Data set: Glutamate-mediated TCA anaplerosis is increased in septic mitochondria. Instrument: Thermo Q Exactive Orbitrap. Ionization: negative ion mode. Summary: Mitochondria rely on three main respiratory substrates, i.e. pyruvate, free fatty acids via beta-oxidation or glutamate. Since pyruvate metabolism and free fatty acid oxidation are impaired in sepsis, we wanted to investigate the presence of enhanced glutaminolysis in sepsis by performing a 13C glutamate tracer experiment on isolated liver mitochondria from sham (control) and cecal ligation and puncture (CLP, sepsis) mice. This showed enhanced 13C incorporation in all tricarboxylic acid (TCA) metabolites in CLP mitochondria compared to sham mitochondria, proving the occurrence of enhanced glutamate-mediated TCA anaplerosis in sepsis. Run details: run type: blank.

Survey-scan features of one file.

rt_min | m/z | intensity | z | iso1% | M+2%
33.76 | 599.521 | 2.8e5 | - | - | -
33.77 | 600.534 | 2.1e5 | - | - | -
33.78 | 478.439 | 3.0e5 | - | - | -
33.78 | 395.365 | 1.9e5 | - | - | -
33.79 | 123.012 | 2.8e5 | - | - | -
33.79 | 108.996 | 2.7e5 | - | - | -
33.81 | 407.312 | 1.3e5 | - | - | -
33.82 | 141.020 | 1.1e5 | - | - | -
33.83 | 459.328 | 3.2e5 | - | - | -
33.84 | 832.508 | 2.0e5 | - | - | -
33.84 | 578.492 | 1.4e5 | 1 | 33 | -
33.87 | 552.476 | 1.8e5 | 1 | 40 | -
33.87 | 435.316 | 1.6e5 | - | - | -
33.87 | 898.574 | 1.3e5 | - | - | -
33.89 | 749.530 | 1.2e5 | - | - | -
33.91 | 341.318 | 1.5e5 | - | - | -
33.91 | 393.295 | 1.2e5 | - | - | -
33.91 | 213.075 | 1.8e5 | - | - | -
33.91 | 460.331 | 1.2e5 | - | - | -
33.92 | 413.272 | 1.5e5 | - | - | -
33.93 | 337.237 | 3.7e5 | - | - | -
33.93 | 491.379 | 2.2e5 | - | - | -
33.95 | 505.395 | 1.3e5 | - | - | -
33.95 | 176.976 | 1.2e5 | - | - | -
33.96 | 615.540 | 1.5e5 | - | - | -
33.96 | 419.240 | 1.5e5 | - | - | -
33.97 | 443.387 | 3.0e5 | 1 | 27 | -
33.97 | 301.218 | 2.5e5 | - | - | -
33.97 | 283.257 | 1.6e5 | - | - | -
33.98 | 446.359 | 1.1e5 | - | - | -
33.99 | 99.007 | 3.3e5 | - | - | -
33.99 | 289.026 | 2.8e5 | - | - | -
33.99 | 218.987 | 2.4e5 | - | - | -
33.99 | 337.273 | 2.2e5 | - | - | -
34.00 | 204.971 | 2.2e5 | - | - | -
34.00 | 247.016 | 1.3e5 | - | - | -
34.02 | 308.149 | 1.2e5 | - | - | -
34.03 | 195.025 | 1.7e5 | - | - | -
34.03 | 283.273 | 1.2e5 | - | - | -
34.04 | 296.185 | 2.1e5 | - | - | -
